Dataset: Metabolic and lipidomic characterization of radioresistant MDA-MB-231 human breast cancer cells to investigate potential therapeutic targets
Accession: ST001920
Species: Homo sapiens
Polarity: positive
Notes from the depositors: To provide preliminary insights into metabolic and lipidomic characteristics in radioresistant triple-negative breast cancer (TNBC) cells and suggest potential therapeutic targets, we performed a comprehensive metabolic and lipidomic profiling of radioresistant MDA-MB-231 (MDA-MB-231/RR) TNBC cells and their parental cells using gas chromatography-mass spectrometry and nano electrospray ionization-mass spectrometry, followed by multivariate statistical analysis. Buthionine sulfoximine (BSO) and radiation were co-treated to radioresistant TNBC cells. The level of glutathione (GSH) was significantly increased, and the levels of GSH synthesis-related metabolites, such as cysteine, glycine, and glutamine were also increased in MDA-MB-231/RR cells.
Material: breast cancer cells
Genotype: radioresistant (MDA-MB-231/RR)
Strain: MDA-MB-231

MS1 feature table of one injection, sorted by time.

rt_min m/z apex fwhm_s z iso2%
0.76 768.1 2.0e4 4 1 -
0.76 1055.6 1.8e4 12 1 -
0.76 624.1 1.8e4 4 - -
0.76 614.2 1.7e4 3 - -
0.77 594.4 3.3e4 11 - -
0.77 733.5 2.9e4 4 - -
0.77 595.9 2.2e4 11 - -
0.77 984.9 2.2e4 2 - -
0.77 629.1 1.8e4 1 - -
0.77 742.5 1.7e4 1 - -
0.77 1044.7 1.7e4 1 - -
0.77 813.3 1.7e4 10 - -
0.77 592.8 3.4e4 1 - -
0.77 746.3 3.0e4 1 - -
0.77 895.4 2.7e4 4 - -
0.77 585.2 2.6e4 2 1 -
0.77 766.4 2.2e4 9 - -
0.77 895.8 2.2e4 5 - -
0.77 598.7 2.2e4 5 - -
0.77 722.5 2.1e4 2 - -
0.77 794.1 2.0e4 1 - -
0.77 780.6 1.9e4 4 - -
0.77 754.4 1.8e4 2 - -
0.77 685.2 1.8e4 5 - -
0.77 616.4 1.7e4 6 - -
0.77 783.5 1.7e4 7 - -
0.77 1038.3 1.7e4 16 - -
0.77 826.8 1.7e4 6 1 -
0.77 832.6 2.8e4 3 - -
0.77 824.6 2.4e4 3 - -
0.77 596.0 2.3e4 3 - -
0.77 790.9 2.2e4 1 - -
0.77 777.2 2.1e4 4 1 -
0.77 798.7 2.1e4 0 - -
0.77 611.9 2.0e4 8 - -
0.77 641.2 1.9e4 4 - -
0.77 684.0 1.8e4 7 - -
0.77 609.1 2.9e4 2 - -
0.77 1033.6 2.4e4 2 1 -
0.77 806.0 2.2e4 7 1 -
0.77 796.7 2.1e4 8 1 -
0.77 1039.5 1.9e4 8 1 -
0.77 775.7 1.9e4 3 - -
0.77 826.0 1.8e4 7 - -
0.77 1008.2 1.8e4 4 - -
0.77 735.0 1.8e4 1 - -
0.77 830.5 1.7e4 9 - -
0.77 718.4 2.7e4 3 - -
0.77 814.5 2.6e4 6 - -
0.77 806.4 2.4e4 8 1 -
0.77 796.7 2.2e4 2 1 -
0.77 615.4 2.0e4 3 - -
0.77 757.8 1.8e4 3 - -
0.78 799.8 3.2e4 4 - -
0.78 576.3 2.7e4 4 - -
0.78 810.5 2.4e4 3 - -
0.78 896.0 2.4e4 4 - -
0.78 577.0 2.4e4 3 - -
0.78 590.8 2.3e4 4 - -
0.78 704.4 2.2e4 4 1 -
0.78 831.9 2.1e4 11 - -
0.78 744.4 2.1e4 3 - -
0.78 730.5 2.0e4 4 - -
0.78 732.0 2.0e4 1 - -
0.78 829.0 2.0e4 1 - -
0.78 896.6 1.9e4 1 - -
0.78 1034.4 1.9e4 2 - -
0.78 626.2 1.8e4 3 - -
0.78 842.6 1.8e4 2 - -
0.78 626.9 2.5e4 4 1 -
0.78 531.8 2.3e4 5 - -
0.78 783.1 2.0e4 4 - -
0.78 793.3 1.9e4 3 - -
0.78 774.3 2.9e4 8 - -
0.78 822.8 2.7e4 3 - -
0.78 809.5 2.5e4 5 - -
0.78 805.4 2.4e4 3 - -
0.78 592.5 2.4e4 2 - -
0.78 1169.3 2.2e4 6 - -
0.78 831.2 1.8e4 15 - -
0.78 601.0 1.7e4 4 - -
0.78 815.0 3.0e4 10 - -
0.78 576.8 2.6e4 8 - -
0.78 833.9 2.3e4 6 - -
0.78 624.8 2.2e4 5 - -
0.78 1073.1 2.1e4 2 - -
0.78 798.6 2.1e4 6 - -
0.78 1055.5 2.1e4 3 - -
0.78 622.5 1.7e4 3 - -
0.78 985.1 2.8e4 6 1 -
0.78 806.3 2.3e4 4 - -
0.78 707.5 2.3e4 0 - -
0.78 832.3 2.2e4 4 - -
0.78 821.0 2.1e4 3 - -
0.78 600.7 2.0e4 6 - -
0.78 642.7 1.8e4 1 - -
0.78 596.8 1.7e4 10 - -
0.78 825.0 1.7e4 7 - -
0.79 758.1 3.4e4 1 - -
0.79 817.5 3.0e4 1 - -
0.79 823.0 2.7e4 6 1 -
0.79 562.8 2.5e4 1 - -
0.79 833.5 2.5e4 6 - -
0.79 594.2 2.4e4 4 - -
0.79 639.5 1.8e4 5 - -
0.79 564.5 1.7e4 2 - -
0.79 1029.0 1.7e4 1 - -
0.79 612.9 3.3e4 6 - -
0.79 774.5 2.8e4 11 - -
0.79 810.6 2.5e4 8 - -
0.79 523.5 1.8e4 1 - -
0.79 815.3 2.6e4 1 - -
0.79 808.5 2.4e4 7 - -
0.79 783.6 2.0e4 1 - -
0.79 684.1 1.9e4 5 - -
0.79 616.7 1.9e4 3 - -
0.79 752.4 1.8e4 3 - -
0.79 719.6 1.8e4 8 - -
0.79 791.2 1.8e4 5 - -
0.79 879.5 1.7e4 1 - -
0.79 851.3 1.7e4 2 - -
0.79 774.9 2.4e4 5 - -
0.79 834.4 2.2e4 12 - -
0.79 687.2 2.0e4 2 1 -
0.79 744.4 2.0e4 7 - -
0.79 795.3 1.9e4 6 - -
0.79 904.0 1.7e4 2 - -
0.80 784.9 3.4e4 12 - -
0.80 985.4 2.9e4 7 - -
0.80 579.3 2.5e4 9 - -
0.80 615.0 2.4e4 10 - -
0.80 795.9 2.3e4 19 - -
0.80 1008.7 2.3e4 2 - -
0.80 718.6 2.3e4 2 - -
0.80 943.9 2.1e4 3 1 -
0.80 766.6 2.0e4 2 - -
0.80 769.3 2.0e4 4 1 -
0.80 639.2 1.8e4 11 - -
0.80 767.3 1.8e4 3 - -
0.80 1009.1 3.4e4 7 - -
0.80 782.8 2.5e4 1 - -
0.80 596.1 2.2e4 1 - -
0.80 685.2 2.1e4 8 - -
0.80 825.2 2.1e4 3 - -
0.80 686.1 2.0e4 6 - -
0.80 809.9 1.9e4 2 - -
0.80 792.3 1.8e4 5 - -
0.80 1062.1 1.7e4 2 1 -
0.80 590.8 1.7e4 2 - -
0.80 817.0 3.1e4 9 - -
0.80 792.5 2.9e4 2 - -
0.80 772.6 2.3e4 6 - -
0.80 797.6 2.3e4 4 - -
0.80 522.7 2.2e4 6 - -
0.80 748.5 2.2e4 3 1 -
0.80 1056.5 2.2e4 2 - -
0.80 579.9 2.2e4 1 - -
0.80 772.4 2.1e4 5 1 -
0.80 827.5 2.0e4 2 - -
0.80 599.0 1.9e4 3 - -
0.80 632.9 1.9e4 7 - -
0.80 1072.5 1.7e4 3 - -
0.80 798.6 3.1e4 2 1 -
0.80 835.2 2.3e4 3 - -
0.80 718.6 2.0e4 2 - -
0.80 896.3 2.0e4 6 - -
0.80 626.7 1.8e4 3 - -
0.80 1057.1 1.8e4 2 - -
0.80 815.1 3.1e4 10 - -
0.80 508.6 2.5e4 5 - -
0.80 747.4 2.4e4 8 - -
0.80 1037.4 2.3e4 1 - -
0.80 1033.2 1.9e4 4 - -
0.81 791.2 3.2e4 1 - -
0.81 706.5 2.7e4 6 - -
0.81 826.4 1.9e4 3 - -
0.81 781.6 1.9e4 1 - -
0.81 1053.6 1.8e4 1 1 -
0.81 752.4 1.7e4 2 - -
0.81 626.0 1.7e4 1 - -
0.81 734.5 3.0e4 3 - -
0.81 624.0 2.6e4 2 - -
0.81 592.0 2.4e4 5 - -
0.81 1035.7 2.4e4 16 - -
0.81 1156.5 2.0e4 4 - -
0.81 986.5 1.8e4 5 - -
0.81 684.0 1.7e4 3 - -
0.81 815.5 3.1e4 6 - -
0.81 746.5 3.0e4 5 - -
0.81 1014.4 2.9e4 3 - -
0.81 768.4 2.8e4 11 - -
0.81 600.6 2.2e4 3 - -
0.81 622.8 2.0e4 5 - -
0.81 705.2 2.0e4 5 - -
0.81 624.8 1.9e4 1 - -
0.81 685.9 1.7e4 3 - -
0.81 640.5 1.7e4 7 - -
0.81 579.7 2.0e4 4 - -
0.81 1072.5 1.8e4 1 - -
0.82 533.1 1.8e4 3 - -
